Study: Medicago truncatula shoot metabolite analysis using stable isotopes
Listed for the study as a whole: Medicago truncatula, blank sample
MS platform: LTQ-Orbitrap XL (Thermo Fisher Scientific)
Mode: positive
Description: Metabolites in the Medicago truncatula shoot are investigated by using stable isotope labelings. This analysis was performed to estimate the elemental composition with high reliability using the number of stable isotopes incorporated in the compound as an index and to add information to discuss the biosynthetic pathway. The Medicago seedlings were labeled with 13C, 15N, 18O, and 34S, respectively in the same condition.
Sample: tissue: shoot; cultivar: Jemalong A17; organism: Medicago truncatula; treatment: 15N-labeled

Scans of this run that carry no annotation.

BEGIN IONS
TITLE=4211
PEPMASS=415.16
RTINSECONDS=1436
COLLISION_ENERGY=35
397.10 100
371.34 71
149.11 29
167.12 27
379.13 22
213.10 17
231.11 17
257.30 17
121.13 15
361.15 12
275.18 11
247.18 9
233.27 9
229.15 8
211.24 6
126.97 6
239.22 6
329.29 6
293.28 5
249.19 5
369.13 5
191.17 5
215.21 4
351.31 4
END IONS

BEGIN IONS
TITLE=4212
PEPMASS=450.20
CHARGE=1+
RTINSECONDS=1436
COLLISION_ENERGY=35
415.06 100
432.82 79
414.44 13
397.12 9
431.79 6
378.98 5
404.29 4
END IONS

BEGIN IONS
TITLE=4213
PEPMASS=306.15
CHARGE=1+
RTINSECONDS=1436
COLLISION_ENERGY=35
288.04 100
164.12 8
165.20 7
182.13 7
183.09 5
152.16 4
END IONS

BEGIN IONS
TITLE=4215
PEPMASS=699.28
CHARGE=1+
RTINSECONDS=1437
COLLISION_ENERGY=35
667.29 100
666.35 81
559.25 61
541.29 45
665.25 38
558.32 28
540.31 22
649.21 12
668.27 12
557.52 8
542.20 8
560.25 7
527.26 6
539.29 5
648.25 4
526.34 4
635.26 4
END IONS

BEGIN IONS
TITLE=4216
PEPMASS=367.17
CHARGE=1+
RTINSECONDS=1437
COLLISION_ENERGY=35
213.04 100
167.13 19
349.15 8
195.18 7
END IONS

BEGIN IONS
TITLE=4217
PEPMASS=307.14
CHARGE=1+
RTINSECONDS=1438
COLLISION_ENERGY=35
289.15 100
288.42 20
165.12 14
183.15 13
153.12 7
171.11 5
END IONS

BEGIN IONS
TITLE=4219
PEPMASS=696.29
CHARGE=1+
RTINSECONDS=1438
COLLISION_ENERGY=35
664.25 100
663.30 91
538.33 31
556.32 31
539.33 26
557.26 21
646.24 12
645.26 7
END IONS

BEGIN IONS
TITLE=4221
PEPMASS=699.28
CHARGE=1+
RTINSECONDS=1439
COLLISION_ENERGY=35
667.24 100
666.39 89
559.29 51
541.34 40
665.30 36
558.37 34
540.48 29
668.17 16
649.34 9
542.24 9
557.32 6
648.37 6
560.30 5
539.33 5
635.19 5
527.20 5
END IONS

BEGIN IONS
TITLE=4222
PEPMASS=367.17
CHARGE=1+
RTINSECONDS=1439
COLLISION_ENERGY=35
213.07 100
167.04 20
349.12 8
195.04 7
358.36 4
END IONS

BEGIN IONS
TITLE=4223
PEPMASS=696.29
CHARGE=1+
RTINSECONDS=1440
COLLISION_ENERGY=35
664.33 100
663.26 74
538.36 26
556.28 24
539.30 23
557.33 19
646.34 10
645.28 8
END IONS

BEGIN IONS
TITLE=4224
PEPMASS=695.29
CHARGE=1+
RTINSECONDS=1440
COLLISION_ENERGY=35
663.24 100
556.28 28
538.29 28
645.21 10
END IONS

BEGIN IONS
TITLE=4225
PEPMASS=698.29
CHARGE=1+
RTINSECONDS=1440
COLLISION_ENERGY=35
665.26 100
666.26 90
540.32 32
558.33 30
557.54 17
539.39 12
648.29 10
541.29 10
647.30 7
559.31 7
680.24 4
556.79 4
END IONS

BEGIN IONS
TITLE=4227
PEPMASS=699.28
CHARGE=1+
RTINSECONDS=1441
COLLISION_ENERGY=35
667.23 100
666.21 69
559.24 52
541.31 42
665.20 36
558.34 26
540.34 19
668.38 10
649.28 9
557.49 8
542.31 6
539.53 5
527.20 5
560.29 5
648.34 4
END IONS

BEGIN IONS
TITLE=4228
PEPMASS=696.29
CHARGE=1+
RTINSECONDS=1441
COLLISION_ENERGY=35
663.25 100
664.23 82
556.27 35
538.34 34
539.34 17
557.28 15
646.23 9
645.23 7
END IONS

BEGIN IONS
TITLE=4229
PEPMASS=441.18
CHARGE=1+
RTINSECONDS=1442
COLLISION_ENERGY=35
397.28 100
355.26 5
289.15 5
END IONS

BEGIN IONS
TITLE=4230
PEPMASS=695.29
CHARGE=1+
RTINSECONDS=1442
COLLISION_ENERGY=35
663.25 100
538.22 34
556.32 34
645.22 11
524.20 4
END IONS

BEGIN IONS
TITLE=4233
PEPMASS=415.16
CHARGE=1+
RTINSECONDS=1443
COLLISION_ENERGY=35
397.24 100
167.11 59
149.07 39
257.14 37
379.07 30
275.19 23
231.19 23
213.01 19
232.97 18
371.25 17
398.20 16
361.18 14
121.20 13
229.23 12
396.62 10
293.12 10
215.23 10
239.24 9
211.18 8
191.20 8
353.20 7
355.20 6
123.14 6
369.23 5
247.14 5
127.04 5
368.22 5
333.30 5
END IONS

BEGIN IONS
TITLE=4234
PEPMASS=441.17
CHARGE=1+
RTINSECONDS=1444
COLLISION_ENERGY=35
397.27 100
355.30 5
END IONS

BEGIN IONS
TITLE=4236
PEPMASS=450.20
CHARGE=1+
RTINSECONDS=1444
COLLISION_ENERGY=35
415.04 100
432.78 37
397.12 8
431.86 5
378.90 5
END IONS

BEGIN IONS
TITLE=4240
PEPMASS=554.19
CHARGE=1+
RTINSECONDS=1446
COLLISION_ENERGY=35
537.02 100
501.05 65
313.11 60
355.19 43
483.06 28
331.08 28
536.38 15
397.20 12
518.94 11
179.07 6
379.19 5
END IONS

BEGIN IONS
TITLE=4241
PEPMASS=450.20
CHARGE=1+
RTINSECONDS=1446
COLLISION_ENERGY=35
415.13 100
432.72 46
397.09 16
414.47 15
379.11 8
249.15 4
END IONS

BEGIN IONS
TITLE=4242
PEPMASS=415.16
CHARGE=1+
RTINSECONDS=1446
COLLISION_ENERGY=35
397.12 100
167.05 39
257.21 26
149.13 25
371.35 19
379.11 16
275.28 16
213.06 14
233.18 12
231.09 11
121.10 10
361.12 9
215.13 9
229.11 9
239.21 7
211.20 5
355.23 5
123.10 4
187.19 4
END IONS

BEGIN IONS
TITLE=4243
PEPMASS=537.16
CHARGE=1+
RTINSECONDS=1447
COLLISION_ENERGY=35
501.14 100
355.18 63
313.17 40
397.26 33
519.18 25
331.15 24
483.04 20
179.17 12
500.43 10
518.50 8
379.29 6
505.22 6
493.15 5
289.13 5
END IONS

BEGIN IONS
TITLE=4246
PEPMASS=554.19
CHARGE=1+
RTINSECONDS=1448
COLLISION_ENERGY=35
537.11 100
501.01 84
313.11 77
355.26 61
536.47 54
331.17 37
483.19 27
397.20 17
518.84 16
179.14 7
482.55 7
289.21 7
379.14 6
END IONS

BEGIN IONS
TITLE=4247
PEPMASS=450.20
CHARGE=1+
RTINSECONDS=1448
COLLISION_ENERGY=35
415.13 100
396.94 49
432.92 26
432.31 25
248.99 21
414.40 18
379.11 15
167.08 7
END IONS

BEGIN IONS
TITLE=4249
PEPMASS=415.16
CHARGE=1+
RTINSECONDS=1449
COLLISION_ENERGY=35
397.16 100
167.12 37
371.34 35
149.12 21
257.19 21
275.29 17
213.20 13
379.14 13
231.04 12
361.20 9
233.09 8
121.10 8
229.23 8
215.21 7
239.17 6
355.17 4
211.26 4
247.18 4
END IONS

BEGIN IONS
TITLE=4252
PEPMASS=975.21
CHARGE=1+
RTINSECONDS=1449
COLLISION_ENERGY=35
799.00 100
353.02 11
529.22 11
447.16 10
END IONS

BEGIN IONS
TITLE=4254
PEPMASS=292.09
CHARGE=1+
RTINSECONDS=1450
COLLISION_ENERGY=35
274.09 100
246.20 25
248.12 4
END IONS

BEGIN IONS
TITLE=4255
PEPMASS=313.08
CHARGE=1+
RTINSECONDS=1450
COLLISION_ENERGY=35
269.13 100
END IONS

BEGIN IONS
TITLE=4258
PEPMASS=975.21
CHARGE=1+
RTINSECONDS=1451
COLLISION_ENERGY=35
799.17 100
353.14 15
529.14 13
447.20 11
798.52 11
271.23 5
623.19 5
957.14 4
END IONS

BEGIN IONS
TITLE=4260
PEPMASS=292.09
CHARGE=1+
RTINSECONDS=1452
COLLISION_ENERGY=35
274.16 100
246.08 26
248.26 5
END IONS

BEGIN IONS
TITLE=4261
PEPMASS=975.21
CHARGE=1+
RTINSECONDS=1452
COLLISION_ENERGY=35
799.05 100
800.08 30
529.01 19
353.16 16
447.21 10
957.14 8
271.19 8
623.14 6
931.46 4
END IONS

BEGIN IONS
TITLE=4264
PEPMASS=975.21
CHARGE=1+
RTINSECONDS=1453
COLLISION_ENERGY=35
799.07 100
529.01 13
353.12 12
447.19 10
798.44 7
271.14 5
END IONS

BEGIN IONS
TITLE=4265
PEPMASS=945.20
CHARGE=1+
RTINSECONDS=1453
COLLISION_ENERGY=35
769.03 100
271.11 14
323.13 10
447.20 9
499.06 8
END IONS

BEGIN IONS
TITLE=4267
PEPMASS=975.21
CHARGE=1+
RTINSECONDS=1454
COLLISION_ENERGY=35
799.17 100
800.16 82
353.11 21
447.05 17
957.47 17
529.18 15
271.17 10
931.40 7
448.27 7
623.25 6
894.96 5
943.03 5
555.57 5
793.42 4
END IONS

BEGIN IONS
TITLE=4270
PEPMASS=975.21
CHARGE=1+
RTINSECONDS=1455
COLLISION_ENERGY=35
799.03 100
447.06 15
353.11 12
529.16 11
271.20 5
END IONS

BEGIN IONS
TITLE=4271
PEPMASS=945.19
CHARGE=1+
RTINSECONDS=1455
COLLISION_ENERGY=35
769.09 100
271.16 11
323.18 9
447.24 8
499.05 7
END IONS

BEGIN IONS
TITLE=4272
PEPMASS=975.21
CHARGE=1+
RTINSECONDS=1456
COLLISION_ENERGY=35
800.07 100
799.00 74
529.07 24
447.24 21
353.26 19
957.23 12
448.26 9
623.39 9
354.24 8
958.21 7
948.09 6
271.08 5
END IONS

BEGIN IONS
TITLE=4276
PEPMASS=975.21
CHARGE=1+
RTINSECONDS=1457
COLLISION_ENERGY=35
799.12 100
353.08 14
447.21 13
529.15 12
623.22 4
END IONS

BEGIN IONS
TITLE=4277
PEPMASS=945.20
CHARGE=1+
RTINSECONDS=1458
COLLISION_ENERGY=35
769.13 100
271.18 14
323.10 11
499.04 10
447.24 10
END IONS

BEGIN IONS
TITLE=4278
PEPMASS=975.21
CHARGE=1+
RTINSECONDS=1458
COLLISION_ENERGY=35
799.03 100
799.98 93
529.06 21
447.25 17
353.28 14
957.18 11
943.38 8
448.10 6
271.13 5
530.08 5
944.32 5
931.54 4
964.11 4
354.09 4
END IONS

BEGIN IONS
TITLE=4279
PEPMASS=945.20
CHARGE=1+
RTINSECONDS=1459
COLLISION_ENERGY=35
770.06 100
769.18 30
448.21 16
271.15 14
323.11 11
927.40 8
500.15 7
447.17 6
901.39 6
499.25 6
324.17 5
928.55 5
END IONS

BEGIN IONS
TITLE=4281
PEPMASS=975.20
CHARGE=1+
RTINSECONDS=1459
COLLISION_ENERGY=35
798.98 100
529.06 10
353.12 10
447.10 9
271.17 4
END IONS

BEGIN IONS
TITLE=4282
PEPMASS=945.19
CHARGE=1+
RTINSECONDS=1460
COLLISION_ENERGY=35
769.04 100
271.17 16
323.14 11
447.08 10
499.12 8
END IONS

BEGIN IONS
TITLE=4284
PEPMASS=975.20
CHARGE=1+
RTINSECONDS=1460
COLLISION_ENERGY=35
800.15 100
799.08 79
353.23 19
447.14 14
529.50 11
448.30 10
957.26 8
958.38 6
624.32 5
798.47 5
931.48 5
944.25 5
619.27 4
943.32 4
837.46 4
768.34 4
947.88 4
END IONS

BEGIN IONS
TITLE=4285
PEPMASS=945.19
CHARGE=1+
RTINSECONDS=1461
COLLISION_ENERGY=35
770.20 100
769.31 73
271.23 12
927.89 11
324.21 10
500.05 7
447.11 7
901.39 7
272.21 7
323.21 7
499.09 7
448.16 6
913.43 5
883.21 5
903.51 4
END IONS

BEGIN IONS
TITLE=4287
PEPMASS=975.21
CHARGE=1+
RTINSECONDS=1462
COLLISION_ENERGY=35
799.02 100
353.08 10
529.12 10
447.20 8
END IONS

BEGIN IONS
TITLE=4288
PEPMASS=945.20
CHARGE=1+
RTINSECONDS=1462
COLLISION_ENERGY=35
769.02 100
271.19 14
323.19 13
499.13 10
447.12 7
912.34 6
END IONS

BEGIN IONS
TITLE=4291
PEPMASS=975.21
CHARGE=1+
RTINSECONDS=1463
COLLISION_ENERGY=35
800.01 100
799.06 64
447.33 14
353.21 14
448.23 14
529.02 12
530.15 11
911.34 10
957.09 10
354.32 7
271.22 6
944.14 5
845.08 5
932.39 5
728.44 5
950.91 5
722.85 4
957.98 4
END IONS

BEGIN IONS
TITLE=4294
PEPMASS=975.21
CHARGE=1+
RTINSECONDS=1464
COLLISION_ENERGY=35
799.01 100
353.11 14
529.11 13
447.16 12
271.10 9
END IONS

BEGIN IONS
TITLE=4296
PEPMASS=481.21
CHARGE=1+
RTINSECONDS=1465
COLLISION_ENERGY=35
463.16 100
289.06 35
END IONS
